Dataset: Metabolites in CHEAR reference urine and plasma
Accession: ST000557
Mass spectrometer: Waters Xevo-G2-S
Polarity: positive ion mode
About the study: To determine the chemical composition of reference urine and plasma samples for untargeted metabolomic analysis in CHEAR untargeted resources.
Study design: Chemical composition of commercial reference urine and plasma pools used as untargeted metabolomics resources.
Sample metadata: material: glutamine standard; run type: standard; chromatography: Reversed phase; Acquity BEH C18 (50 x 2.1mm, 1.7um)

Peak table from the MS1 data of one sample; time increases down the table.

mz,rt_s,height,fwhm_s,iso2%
128.067,149,2.3e2,6,-
254.077,150,8.8e2,17,-
186.537,150,6.7e2,9,-
578.216,150,5.8e2,13,-
111.028,150,2.1e2,7,-
257.016,150,1.9e2,7,-
159.966,151,7.4e2,24,-
238.049,151,6.5e2,7,-
115.054,151,4.3e2,21,-
170.097,151,3.9e2,14,-
340.952,151,3.7e2,8,-
280.105,151,3.6e2,11,-
271.997,151,3.1e2,13,-
205.960,151,3.1e2,17,-
413.092,151,2.3e2,6,-
556.189,152,1.2e3,19,-
1133.513,152,9.9e2,21,-
271.053,152,4.7e2,12,-
286.883,152,3.1e2,8,-
278.532,152,2.8e2,6,-
585.067,152,2.2e2,8,-
184.963,152,1.9e2,7,-
154.068,154,9.3e2,7,-
170.131,154,6.1e2,7,-
195.525,154,5.9e2,13,-
557.182,154,5.8e2,20,-
176.953,154,3.7e2,11,-
137.963,154,2.7e2,12,-
188.125,154,2.0e2,11,-
255.008,155,1.2e3,10,-
90.526,155,7.8e2,29,-
257.006,155,6.2e2,26,-
594.229,155,5.8e2,22,-
1111.447,155,4.4e2,6,-
569.069,155,4.0e2,11,-
303.879,155,4.0e2,8,-
556.056,155,3.9e2,9,-
174.960,155,3.9e2,7,-
237.015,155,3.8e2,12,-
250.076,155,3.6e2,11,-
271.015,155,3.2e2,7,-
585.050,155,3.2e2,16,-
377.054,155,3.1e2,8,-
578.186,155,2.4e2,8,-
575.748,155,2.3e2,9,-
99.514,155,2.3e2,14,-
350.999,156,6.4e2,5,-
312.018,156,4.6e2,14,-
578.283,157,1.5e3,9,-
579.246,157,1.4e3,8,-
118.080,157,7.2e2,16,-
1134.517,157,6.1e2,12,-
269.998,157,5.7e2,5,-
291.028,157,5.1e2,13,-
144.991,157,4.6e2,22,-
597.068,157,4.5e2,10,-
255.070,157,3.7e2,8,-
1134.589,157,3.0e2,10,-
251.044,157,2.1e2,9,-
271.031,158,1.5e3,9,-
102.031,158,9.5e2,19,-
259.023,158,7.3e2,8,-
1134.553,158,4.4e2,8,-
579.228,158,3.9e2,28,-
288.919,158,3.9e2,9,-
182.971,158,3.8e2,16,-
377.043,158,1.9e2,10,-
280.076,159,9.4e2,13,-
186.944,159,5.3e2,8,-
1113.485,159,4.3e2,5,-
171.104,159,3.8e2,6,-
114.972,159,3.6e2,24,-
297.625,159,3.2e2,14,-
266.939,159,2.9e2,11,-
372.040,159,1.9e2,5,-
113.964,159,1.8e2,7,-
192.111,160,1.3e3,4,-
396.994,160,4.0e2,4,-
280.032,160,3.4e2,5,-
191.047,160,3.2e2,13,-
556.094,160,3.1e2,9,-
556.029,160,2.8e2,21,-
306.892,160,2.6e2,10,-
159.959,160,2.4e2,8,-
399.028,160,1.9e2,5,-
279.107,161,7.7e2,9,-
393.209,161,5.2e2,10,-
176.977,161,4.4e2,13,-
195.521,161,4.4e2,6,-
301.530,161,3.3e2,11,-
205.964,161,2.7e2,9,-
282.055,161,2.1e2,6,-
143.997,162,1.4e3,56,-
280.047,162,1.3e3,9,-
111.024,162,6.6e2,12,-
327.981,162,5.8e2,14,-
138.991,162,5.2e2,21,-
172.962,162,5.1e2,10,-
281.063,162,4.0e2,15,-
125.972,162,3.9e2,8,-
